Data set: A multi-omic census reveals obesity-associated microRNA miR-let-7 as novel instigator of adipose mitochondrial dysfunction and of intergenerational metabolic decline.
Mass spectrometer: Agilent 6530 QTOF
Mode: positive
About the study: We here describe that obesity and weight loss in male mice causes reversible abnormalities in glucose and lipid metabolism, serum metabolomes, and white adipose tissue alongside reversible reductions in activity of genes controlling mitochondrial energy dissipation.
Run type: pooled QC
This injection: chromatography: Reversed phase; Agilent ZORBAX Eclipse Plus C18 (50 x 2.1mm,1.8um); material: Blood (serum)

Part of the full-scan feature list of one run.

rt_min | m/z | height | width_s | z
9.12 | 566.884 | 1.3e3 | 8 | -
9.13 | 121.139 | 1.1e3 | 8 | -
9.13 | 184.982 | 8.5e2 | 3 | -
9.13 | 227.126 | 1.5e3 | 3 | -
9.13 | 251.046 | 1.0e3 | 6 | -
9.14 | 485.187 | 1.3e3 | 3 | -
9.14 | 261.130 | 1.2e3 | 11 | -
9.14 | 678.467 | 8.1e2 | 3 | -
9.14 | 173.079 | 6.9e2 | 3 | -
9.14 | 422.327 | 1.1e3 | 3 | -
9.15 | 256.299 | 4.0e3 | 13 | -
9.15 | 145.076 | 2.0e3 | 4 | -
9.15 | 342.370 | 1.5e3 | 20 | -
9.15 | 100.184 | 7.6e2 | 3 | -
9.15 | 997.687 | 1.5e3 | 29 | -
9.15 | 480.237 | 1.3e3 | 3 | -
9.15 | 257.305 | 9.0e2 | 3 | -
9.16 | 441.456 | 1.2e3 | 3 | -
9.16 | 352.335 | 1.1e3 | 11 | -
9.17 | 294.935 | 9.9e2 | 2 | -
9.17 | 304.296 | 9.4e2 | 4 | -
9.17 | 147.077 | 9.3e2 | 6 | -
9.17 | 915.408 | 8.0e2 | 8 | -
9.17 | 257.300 | 1.0e3 | 17 | -
9.18 | 422.323 | 1.7e3 | 9 | -
9.18 | 480.231 | 1.2e3 | 3 | 1
9.18 | 59.061 | 1.1e3 | 12 | -
9.18 | 145.112 | 1.1e3 | 5 | -
9.18 | 702.854 | 1.0e3 | 5 | -
9.18 | 998.698 | 9.0e2 | 14 | -
9.18 | 406.293 | 8.1e2 | 2 | -
9.18 | 406.202 | 1.7e3 | 16 | -
9.18 | 103.129 | 1.1e3 | 5 | -
9.18 | 182.189 | 1.1e3 | 14 | -
9.18 | 393.292 | 6.9e2 | 9 | -
9.19 | 327.191 | 9.7e2 | 7 | -
9.19 | 1014.662 | 7.9e2 | 19 | -
9.19 | 145.080 | 2.0e3 | 2 | -
9.19 | 362.924 | 1.7e3 | 29 | -
9.19 | 100.183 | 8.0e2 | 16 | -
